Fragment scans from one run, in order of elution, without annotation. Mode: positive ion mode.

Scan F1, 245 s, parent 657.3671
657.2469|1, 657.3672|100

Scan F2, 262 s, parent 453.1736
173.0778|18, 174.0807|3, 321.0953|13, 453.1732|100

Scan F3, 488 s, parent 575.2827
239.0860|4, 455.3335|11, 456.3354|6, 495.3203|7, 575.2814|100

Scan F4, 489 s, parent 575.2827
455.3325|11, 456.3272|3, 495.3247|3, 573.3461|6, 575.2813|100

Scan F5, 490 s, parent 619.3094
499.3615|7, 500.3605|3, 539.3546|2, 617.3660|4, 619.3090|100

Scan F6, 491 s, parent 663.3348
543.3884|10, 663.3342|100

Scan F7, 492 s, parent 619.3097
499.3585|12, 539.3522|3, 617.3636|5, 619.3091|100

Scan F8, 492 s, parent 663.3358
543.3868|4, 544.3896|1, 661.3861|1, 661.4261|1, 663.3353|100

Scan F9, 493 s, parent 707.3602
587.4182|3, 605.4230|5, 607.4285|5, 619.3041|3, 707.3594|100

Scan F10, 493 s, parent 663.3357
543.3848|7, 544.3818|2, 661.3978|2, 663.3356|100

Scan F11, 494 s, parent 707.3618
337.2093|3, 605.4317|4, 606.4207|3, 607.4224|4, 707.3604|100

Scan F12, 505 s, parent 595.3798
509.2726|5, 595.3820|100

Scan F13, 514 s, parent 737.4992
737.5011|100

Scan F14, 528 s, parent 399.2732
341.2674|10, 397.2937|16, 399.2756|100

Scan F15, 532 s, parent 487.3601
487.3594|100

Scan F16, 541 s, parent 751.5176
751.5175|100

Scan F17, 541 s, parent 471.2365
142.9386|18, 144.9382|4, 347.2578|3, 391.2815|3, 392.2859|4,
471.2376|100

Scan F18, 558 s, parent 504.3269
133.0889|7, 144.0742|12, 177.1128|6, 289.1592|6, 333.1875|10,
377.2187|11, 501.3094|5, 501.3662|10, 502.3837|5, 504.3257|100

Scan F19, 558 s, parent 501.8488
133.0839|99, 144.0776|77, 166.0889|48, 177.1111|100, 210.1144|42,
221.1426|36, 333.1906|74, 377.2211|56, 378.2157|38, 499.3021|39

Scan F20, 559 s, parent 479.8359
102.0663|26, 124.0796|26, 133.0833|100, 144.0762|44, 166.0905|19,
177.1107|29, 178.1172|22, 199.0892|31, 221.1348|24, 289.1660|22,
333.1912|41, 375.1871|30, 377.2171|48, 419.2183|22, 421.2407|22

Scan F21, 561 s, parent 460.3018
133.0877|9, 333.1889|9, 377.2144|8, 460.2984|100

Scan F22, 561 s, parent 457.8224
133.0853|74, 177.1136|68, 221.1416|62, 377.2225|100

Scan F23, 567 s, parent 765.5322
765.5322|100

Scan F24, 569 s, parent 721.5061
720.4606|1, 721.5065|100

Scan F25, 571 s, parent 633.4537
631.4171|2, 633.4536|100

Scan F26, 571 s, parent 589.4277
589.4280|100

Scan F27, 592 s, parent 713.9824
131.0655|29, 133.0858|93, 134.0869|27, 144.0766|50, 166.0887|57,
177.1113|100, 188.1006|36, 210.1151|32, 232.1327|32, 265.1603|41,
289.1600|25, 421.2373|33

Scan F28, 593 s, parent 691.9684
102.0675|19, 133.0842|100, 144.0754|37, 166.0905|39, 177.1124|34,
188.0977|33, 221.1403|15, 232.1298|19, 300.7267|12, 333.1921|16,
377.2150|39, 421.2411|19, 463.2517|17

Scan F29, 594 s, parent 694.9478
133.0857|7, 144.0771|7, 166.0873|4, 177.1109|6, 188.1055|7,
333.1871|6, 691.4984|44, 692.4944|31, 694.9482|100

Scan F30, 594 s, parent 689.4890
124.0800|15, 133.0849|100, 141.1597|13, 144.0753|33, 166.0881|28,
175.0947|13, 177.1123|59, 188.1041|13, 211.2452|14, 221.1383|26,
254.1399|14, 289.1558|17, 309.1884|14, 311.2904|16, 333.1906|14,
375.1931|13, 377.2206|26, 459.2867|16

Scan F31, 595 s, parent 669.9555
111.1130|21, 117.0907|31, 133.0857|99, 134.0846|27, 144.0763|77,
155.0959|21, 166.0896|48, 177.1133|100, 188.1034|58, 199.1296|26,
210.1198|23, 221.1382|74, 287.1511|20, 289.1557|53, 311.2901|21,
322.2408|23, 333.1883|25, 357.3376|29, 375.1929|28, 377.2158|59,
419.2303|32, 427.3053|20, 441.3062|22, 501.3474|20, 657.3655|26

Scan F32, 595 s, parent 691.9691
133.0873|39, 144.0738|32, 166.0898|47, 177.1126|100, 210.1170|28,
221.1386|37, 333.1949|28, 377.2151|36

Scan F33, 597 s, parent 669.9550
133.0848|100, 144.0778|37, 166.0901|60, 177.1131|87, 188.1055|42,
221.1401|66, 232.1308|46, 283.2615|35, 290.1591|30, 333.1863|27,
377.2130|38

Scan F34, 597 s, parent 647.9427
133.0849|91, 144.0745|88, 146.0972|27, 166.0877|100, 175.0958|27,
177.1134|57, 188.1031|51, 210.1152|22, 221.1368|46, 232.1291|22,
289.1556|23, 333.1874|34, 334.1925|22, 377.2111|46, 419.2320|30,
427.2953|24, 443.3077|23

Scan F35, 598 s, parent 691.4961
650.4100|2, 691.4955|100

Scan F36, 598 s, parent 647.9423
102.0639|16, 124.0731|18, 133.0845|100, 144.0763|53, 166.0877|46,
177.1127|39, 188.1031|26, 210.1190|22, 221.1355|15, 311.2937|16,
333.1868|19, 377.2165|56, 419.2283|30, 427.2989|17, 646.4006|16

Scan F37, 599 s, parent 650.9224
144.0762|8, 188.1039|6, 377.2126|6, 421.2403|5, 647.4706|75,
648.4756|100, 650.9234|59

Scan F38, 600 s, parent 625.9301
102.0636|17, 124.0769|39, 133.0846|94, 134.0871|16, 135.0985|22,
144.0764|52, 175.0993|16, 177.1109|100, 188.1032|17, 210.1138|23,
221.1360|31, 283.2629|57, 284.1806|14, 284.2675|16, 289.1650|16,
311.2960|19, 333.1903|38, 377.2213|20, 378.2141|16, 413.2848|15,
613.3345|27

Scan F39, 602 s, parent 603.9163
117.0900|25, 133.0849|95, 144.0749|80, 166.0898|56, 177.1128|100,
188.1034|53, 221.1367|51, 289.1644|24, 333.1860|56, 375.1917|24,
377.2184|60, 421.2432|25, 441.3278|36, 455.3295|24, 485.3434|26,
602.4019|25

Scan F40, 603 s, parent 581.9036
133.0850|73, 144.0760|58, 166.0904|37, 175.0963|12, 177.1109|83,
178.1151|14, 188.1025|38, 221.1367|19, 222.1407|14, 265.1689|16,
283.2627|100, 284.2669|12, 333.1882|31, 357.3342|13, 369.3562|13,
377.2108|36, 421.2392|22, 443.2951|16, 471.3329|20, 485.3401|20,
569.3154|15

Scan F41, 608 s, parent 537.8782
102.0673|24, 133.0855|100, 144.0768|62, 166.0871|36, 177.1121|78,
188.1023|21, 199.1254|22, 221.1376|25, 283.2613|57, 289.1610|31,
333.1902|30, 377.2125|54, 485.3409|24, 525.2863|26, 536.2755|25

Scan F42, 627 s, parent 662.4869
661.4849|100, 662.4875|37

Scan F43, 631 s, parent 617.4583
617.4584|100

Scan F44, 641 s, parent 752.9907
133.0852|7, 144.0748|13, 166.0877|5, 177.1148|8, 188.1009|6,
210.1160|6, 378.2122|5, 752.9862|100

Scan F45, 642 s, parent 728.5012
133.0853|100, 144.0759|53, 166.0900|43, 177.1113|96, 188.1012|73,
221.1409|28, 333.1872|36, 341.3370|34, 507.2740|29, 728.4913|51

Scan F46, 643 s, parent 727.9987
133.0842|74, 144.0750|100, 155.0962|24, 166.0891|96, 177.1120|93,
188.1021|38, 210.1154|25, 221.1366|40, 333.1912|27, 341.3364|20,
377.2175|50, 465.2697|22, 485.3324|28, 529.3623|22

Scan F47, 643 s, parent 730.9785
133.0859|5, 144.0753|9, 166.0897|5, 177.1130|7, 188.0999|5,
254.1437|5, 377.2127|7, 728.9975|8, 730.9776|100

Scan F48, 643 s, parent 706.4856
102.0644|18, 131.0686|18, 133.0863|47, 144.0753|100, 155.0978|24,
166.0902|47, 177.1121|76, 188.1023|28, 210.1201|19, 221.1373|24,
232.1309|18, 331.1708|21, 375.1920|16, 377.2124|36, 544.3893|18,
569.3078|18

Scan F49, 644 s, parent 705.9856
117.0902|12, 124.0781|16, 133.0852|93, 134.0874|21, 144.0750|58,
166.0900|45, 177.1109|100, 188.1046|26, 210.1159|28, 221.1381|26,
232.1274|14, 254.1410|14, 265.1616|27, 333.1908|20, 334.2005|15,
375.2003|15, 377.2115|36, 421.2421|29, 471.3234|12, 485.3485|17,
513.3744|14, 699.3566|14, 701.3940|21

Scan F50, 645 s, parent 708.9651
133.0862|7, 144.0755|4, 166.0911|6, 177.1134|6, 178.1193|2,
188.1030|3, 210.1182|3, 221.1376|3, 232.1301|2, 333.1860|5,
375.2016|2, 377.2130|3, 419.2204|2, 708.9628|100

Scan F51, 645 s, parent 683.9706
102.0667|21, 133.0845|100, 144.0764|82, 166.0878|55, 177.1134|67,
188.1033|20, 210.1163|31, 221.1373|42, 333.1875|29, 336.7527|18,
375.1890|18, 463.2408|24, 465.2667|17, 485.3429|19, 657.3644|17

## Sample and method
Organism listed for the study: Homo sapiens
Acquired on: maXis
Health: no asthma
Material: child mattress dust
Data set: Mattress Dust
